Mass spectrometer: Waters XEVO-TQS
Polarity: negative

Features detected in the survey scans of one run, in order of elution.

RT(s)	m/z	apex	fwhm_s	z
846	380.847	2.1e6	29	-
849	297.626	1.9e6	24	-
851	299.226	2.1e6	34	-
854	299.290	2.1e6	26	-
854	221.636	2.0e6	13	-
856	298.458	2.1e6	29	-
856	192.699	1.8e6	37	-
856	337.060	1.8e6	26	-
859	156.783	2.1e6	21	-
859	280.981	2.1e6	40	-
859	180.215	1.7e6	18	-
862	380.911	2.1e6	21	-
862	221.700	2.0e6	18	-
862	256.590	1.9e6	13	-
864	421.111	2.1e6	18	-
864	218.179	2.1e6	18	-
870	215.170	2.1e6	18	-
870	268.754	1.9e6	26	-
870	170.804	1.8e6	13	-
872	200.958	1.7e6	18	-
877	192.955	1.7e6	18	-
880	200.765	1.9e6	18	-
883	174.709	2.2e6	16	-
883	132.902	2.0e6	26	-
